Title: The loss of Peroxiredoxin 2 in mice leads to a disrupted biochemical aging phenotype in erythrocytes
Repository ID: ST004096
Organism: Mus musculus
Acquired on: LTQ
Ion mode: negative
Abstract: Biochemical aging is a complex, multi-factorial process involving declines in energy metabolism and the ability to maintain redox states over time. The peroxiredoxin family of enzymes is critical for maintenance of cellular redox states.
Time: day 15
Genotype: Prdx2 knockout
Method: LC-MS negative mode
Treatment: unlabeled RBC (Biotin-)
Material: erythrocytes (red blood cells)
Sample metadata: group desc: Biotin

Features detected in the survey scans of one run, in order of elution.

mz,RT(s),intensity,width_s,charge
468.6,208,1.1e3,4,-
479.5,208,9.6e2,4,-
364.1,209,2.1e3,3,-
154.2,209,2.0e3,14,-
384.9,209,1.1e3,3,-
331.7,209,1.0e3,4,-
164.1,209,1.2e4,2,-
192.1,209,1.6e3,3,-
462.5,209,1.3e3,8,-
477.8,209,1.2e3,5,-
499.4,209,1.0e3,4,-
149.1,210,9.9e3,3,-
258.8,210,1.2e3,11,-
305.1,210,1.0e3,3,-
373.5,210,1.7e3,8,-
274.9,210,1.7e3,4,-
525.7,210,1.3e3,3,-
325.2,210,1.2e3,6,-
473.5,210,1.2e3,4,-
210.1,211,1.4e3,9,-
421.0,211,1.0e3,2,-
402.8,211,9.7e2,6,-
120.3,211,4.6e3,15,-
430.6,211,1.3e3,4,-
398.7,211,1.1e3,3,-
144.3,212,9.5e3,3,-
313.2,212,2.7e3,3,-
315.0,212,1.6e3,3,-
266.5,212,1.6e3,11,-
518.4,212,1.4e3,9,-
464.0,212,1.4e3,4,-
446.3,212,1.2e3,2,-
252.4,212,1.0e3,5,-
543.8,212,9.7e2,3,-
418.0,212,1.6e3,4,-
867.5,212,1.3e3,2,-
294.2,212,1.2e3,2,-
327.1,212,1.2e3,9,-
228.2,213,4.1e3,5,-
329.8,213,1.6e3,5,-
433.0,213,1.5e3,5,-
440.3,213,1.4e3,5,-
156.4,214,1.9e3,5,-
434.0,214,1.7e3,4,-
274.5,214,1.1e3,8,-
202.3,214,3.0e3,2,-
441.3,214,2.3e3,2,-
460.7,214,1.0e3,5,-
519.3,214,9.9e2,3,-
366.4,214,1.1e3,5,-
953.4,214,1.1e3,2,1
308.3,214,1.1e3,3,-
373.6,214,1.1e3,5,-
394.9,214,1.0e3,5,-
273.1,215,1.1e3,2,-
464.9,215,1.4e3,2,-
418.8,215,1.1e3,6,-
491.8,215,1.1e3,3,-
431.0,215,1.1e3,3,-
221.1,216,3.6e3,2,-
456.8,216,1.3e3,6,-
392.7,216,1.1e3,6,-
246.3,217,1.6e3,11,-
434.6,217,1.4e3,3,-
268.2,217,1.1e3,10,-
492.4,217,1.0e3,2,-
469.1,217,6.8e3,2,1
513.1,217,2.1e3,2,-
252.0,217,1.4e3,20,-
313.5,217,1.1e3,6,-
242.2,218,2.3e3,5,-
491.2,218,1.6e3,2,-
303.5,218,1.5e3,4,-
510.7,218,9.9e2,4,-
418.3,218,2.1e3,15,-
363.1,218,1.4e3,10,-
264.3,218,1.4e3,12,-
280.4,218,1.3e3,5,-
384.8,218,1.0e3,7,-
506.0,219,1.8e3,7,-
456.3,219,1.8e3,18,-
224.1,219,1.3e3,5,-
364.8,219,1.2e3,3,-
484.5,219,1.0e3,7,-
503.1,219,9.9e2,3,-
272.4,219,1.6e3,5,-
301.2,219,1.0e3,5,-
492.0,219,9.5e2,6,-
350.6,220,2.1e3,10,-
329.5,220,1.8e3,7,-
429.8,220,1.1e3,2,-
363.9,220,1.6e3,4,-
327.2,220,1.3e3,5,-
156.2,220,1.3e3,3,-
495.8,220,1.2e3,3,-
144.3,220,6.0e3,5,-
246.7,220,1.9e3,3,-
396.3,220,1.0e3,4,-
325.2,221,3.5e3,2,1
316.5,221,2.2e3,12,-
